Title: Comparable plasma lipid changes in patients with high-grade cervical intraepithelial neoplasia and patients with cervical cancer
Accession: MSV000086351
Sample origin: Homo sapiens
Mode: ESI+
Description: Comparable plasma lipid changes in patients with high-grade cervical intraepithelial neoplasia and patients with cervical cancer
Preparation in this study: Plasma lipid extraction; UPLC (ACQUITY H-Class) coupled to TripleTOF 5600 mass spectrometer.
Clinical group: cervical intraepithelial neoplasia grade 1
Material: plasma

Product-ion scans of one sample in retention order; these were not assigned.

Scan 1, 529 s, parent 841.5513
moz = [783.569, 783.585, 783.597, 783.546, 828.552]
height = [999, 668, 668, 609, 219]

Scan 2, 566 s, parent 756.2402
moz = [184.075, 184.086, 185.083, 571.386, 692.285, 732.577, 739.092]
height = [999, 500, 500, 500, 500, 500, 500]

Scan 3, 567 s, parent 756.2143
moz = [184.081, 98.979, 185.073, 571.568, 697.518, 730.562, 754.214, 754.299, 754.559]
height = [999, 500, 500, 500, 500, 500, 500, 500, 500]

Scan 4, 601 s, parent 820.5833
moz = [820.595, 820.582, 807.566, 762.524, 762.602, 799.056]
height = [999, 904, 155, 100, 100, 100]

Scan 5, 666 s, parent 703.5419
moz = [703.549, 703.538, 562.521, 701.340, 301.204, 418.235, 441.263, 446.129]
height = [999, 831, 168, 109, 54, 54, 54, 54]

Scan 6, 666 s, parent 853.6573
moz = [853.648, 795.613, 853.660, 795.589, 795.601, 795.621, 795.641, 795.577, 813.608, 794.617]
height = [999, 740, 684, 629, 629, 527, 527, 314, 157, 107]

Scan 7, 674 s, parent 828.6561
moz = [770.586, 770.594, 770.602, 770.578, 828.652, 770.618, 828.660, 770.633, 770.567]
height = [999, 880, 729, 651, 611, 533, 533, 307, 266]

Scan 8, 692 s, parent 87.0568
moz = [87.059, 87.056, 59.050, 59.066, 59.079, 69.037, 70.069]
height = [999, 707, 162, 79, 39, 39, 39]

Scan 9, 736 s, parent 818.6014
moz = [818.597, 759.519, 760.606]
height = [999, 67, 67]

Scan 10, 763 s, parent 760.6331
moz = [760.628, 760.636, 184.068]
height = [999, 882, 173]

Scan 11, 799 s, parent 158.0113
moz = [158.012, 98.974, 98.984, 54.988, 97.989, 116.950]
height = [999, 709, 109, 53, 36, 34]

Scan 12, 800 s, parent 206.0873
moz = [150.026, 149.023, 150.031, 150.020, 206.087, 146.918, 146.913, 206.083, 57.075, 58.071, 146.096, 189.110]
height = [999, 714, 430, 285, 238, 191, 145, 93, 47, 47, 47, 47]

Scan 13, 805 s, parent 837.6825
moz = [837.683, 837.675, 835.015]
height = [999, 473, 62]

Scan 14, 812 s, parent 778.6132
moz = [778.620, 778.604, 778.612, 743.646, 184.074, 689.855]
height = [999, 947, 904, 86, 43, 43]

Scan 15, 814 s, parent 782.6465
moz = [782.638, 782.650, 764.636, 764.659, 764.628, 764.616, 764.644, 602.581]
height = [999, 938, 486, 486, 308, 265, 221, 135]

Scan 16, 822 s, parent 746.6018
moz = [746.605, 165.959, 623.006, 646.316, 663.399, 679.626, 703.141, 711.528, 716.395, 716.924, 719.969]
height = [999, 63, 63, 63, 63, 63, 63, 63, 63, 63, 63]

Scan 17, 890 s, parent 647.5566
moz = [647.570, 647.559, 647.548, 647.541, 647.530, 647.577, 647.588, 647.595, 647.458, 647.469, 647.512, 647.606, 647.645, 647.491, 647.627, 647.232]
height = [999, 927, 762, 688, 685, 625, 495, 330, 221, 159, 159, 159, 103, 96, 96, 62]

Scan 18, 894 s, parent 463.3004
moz = [463.299, 446.120, 446.126, 463.305, 430.089, 446.105, 342.015, 405.245]
height = [999, 685, 633, 366, 263, 263, 160, 160]

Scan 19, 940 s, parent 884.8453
moz = [884.763, 884.775, 884.750, 884.784, 884.721, 884.691, 884.742, 884.733, 884.826, 884.796, 884.809, 884.838, 884.847, 884.683, 884.712, 884.607, 884.863]
height = [999, 970, 876, 876, 600, 588, 579, 571, 530, 526, 522, 489, 415, 337, 304, 251, 210]

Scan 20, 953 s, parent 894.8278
moz = [894.831, 894.818, 59.064, 59.060]
height = [999, 793, 72, 46]

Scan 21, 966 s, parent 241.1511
moz = [181.022, 181.018, 139.997, 180.978, 163.995, 182.991, 181.976]
height = [999, 736, 474, 366, 314, 314, 263]

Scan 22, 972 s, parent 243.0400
moz = [183.020, 183.024, 243.038, 141.993, 184.990, 183.973, 187.150, 165.992, 182.980, 184.982]
height = [999, 700, 602, 299, 250, 201, 201, 152, 98, 98]

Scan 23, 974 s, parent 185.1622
moz = [185.163, 84.082, 84.080, 126.092, 58.066, 142.943, 149.095, 167.106, 167.963]
height = [999, 383, 308, 233, 150, 150, 150, 150, 150]

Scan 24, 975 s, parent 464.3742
moz = [447.111, 464.372, 447.105, 447.132, 74.098]
height = [999, 754, 500, 450, 353]

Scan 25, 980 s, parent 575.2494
moz = [575.475, 575.411, 575.458, 575.387, 575.397, 575.404, 575.438, 575.485, 575.492, 575.380, 575.417, 575.431, 575.241, 575.258, 575.370, 575.289, 575.350, 575.024, 575.224]
height = [999, 771, 717, 608, 608, 554, 554, 554, 500, 391, 391, 391, 337, 337, 337, 217, 217, 163, 163]

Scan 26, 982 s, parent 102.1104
moz = [60.048, 60.085, 74.098, 74.102, 74.104, 58.067]
height = [999, 884, 517, 431, 247, 241]

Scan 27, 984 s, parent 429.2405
moz = [429.236, 429.245, 59.064, 117.111]
height = [999, 652, 130, 130]

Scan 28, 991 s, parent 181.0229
moz = [181.022, 181.026, 122.973, 139.997, 122.969, 122.980, 140.004, 163.992, 139.993, 150.987]
height = [999, 842, 691, 534, 458, 458, 383, 383, 308, 233]

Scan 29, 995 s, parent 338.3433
moz = [59.063, 338.340, 60.065, 60.060, 88.117, 233.151]
height = [999, 241, 91, 59, 59, 59]

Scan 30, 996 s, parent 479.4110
moz = [479.405, 479.412, 88.116, 88.109, 88.113, 89.115, 59.064, 421.263]
height = [999, 727, 331, 201, 201, 201, 130, 130]

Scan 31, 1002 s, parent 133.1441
moz = [133.145, 87.100, 87.103, 86.097, 86.101, 59.075, 63.050, 74.097, 87.091]
height = [999, 184, 148, 72, 72, 36, 36, 36, 36]

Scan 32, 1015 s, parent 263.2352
moz = [104.993, 132.136, 104.989]
height = [999, 878, 487]

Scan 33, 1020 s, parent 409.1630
moz = [409.165, 409.159, 351.166, 351.197, 172.112, 268.998, 392.278]
height = [999, 714, 145, 145, 93, 93, 93]

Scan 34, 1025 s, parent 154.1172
moz = [154.121, 154.118, 112.051, 55.023, 58.067, 59.063, 59.073, 82.041, 94.026, 111.066, 111.999, 112.041, 112.060, 112.077, 112.095, 112.113, 125.077]
height = [999, 642, 89, 45, 45, 45, 45, 45, 45, 45, 45, 45, 45, 45, 45, 45, 45]

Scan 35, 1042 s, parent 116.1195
moz = [74.098, 72.081]
height = [999, 51]

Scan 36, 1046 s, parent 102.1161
moz = [60.084, 60.049, 74.099, 58.068]
height = [999, 783, 412, 206]

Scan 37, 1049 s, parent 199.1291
moz = [158.011, 199.127, 199.131, 157.972, 158.004, 111.113, 157.103, 98.964]
height = [999, 820, 687, 232, 232, 178, 178, 134]

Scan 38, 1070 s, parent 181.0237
moz = [181.027, 139.998, 181.022, 139.995, 122.971, 163.995, 139.966, 140.005, 164.002, 163.968]
height = [999, 890, 753, 735, 572, 338, 259, 236, 208, 180]

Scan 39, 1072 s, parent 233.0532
moz = [233.050, 233.057, 173.031, 173.026, 156.007, 173.042, 132.005, 132.008, 156.004, 172.985, 174.999, 161.079, 157.974]
height = [999, 868, 710, 299, 170, 170, 147, 85, 85, 64, 64, 44, 42]

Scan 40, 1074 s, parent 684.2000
moz = [684.208, 684.193, 429.073, 429.099, 223.054]
height = [999, 839, 103, 103, 51]

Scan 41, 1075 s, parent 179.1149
moz = [120.981, 179.115, 120.987, 179.111, 58.075, 119.081, 120.050]
height = [999, 743, 378, 378, 122, 122, 122]

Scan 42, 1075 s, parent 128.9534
moz = [128.954, 128.951, 87.054, 87.058, 84.964, 55.058]
height = [999, 579, 159, 159, 128, 31]

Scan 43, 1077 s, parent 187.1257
moz = [187.127, 145.099, 145.092, 88.021, 88.036, 104.995, 105.028, 128.085, 55.058]
height = [999, 267, 116, 75, 75, 75, 75, 75, 38]

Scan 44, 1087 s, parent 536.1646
moz = [536.169, 503.103, 519.131, 519.137, 281.048, 281.053, 519.150, 503.093, 519.118, 534.489]
height = [999, 104, 104, 104, 87, 87, 87, 53, 53, 36]

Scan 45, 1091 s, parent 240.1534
moz = [127.082, 137.130, 195.121, 81.065, 81.072, 223.073, 223.137, 223.158, 223.173]
height = [999, 392, 392, 196, 196, 196, 196, 196, 196]

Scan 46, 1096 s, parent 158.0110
moz = [158.010, 98.978, 158.015, 98.974, 98.984, 98.970, 97.995, 102.102, 54.994]
height = [999, 885, 554, 500, 386, 223, 109, 109, 54]
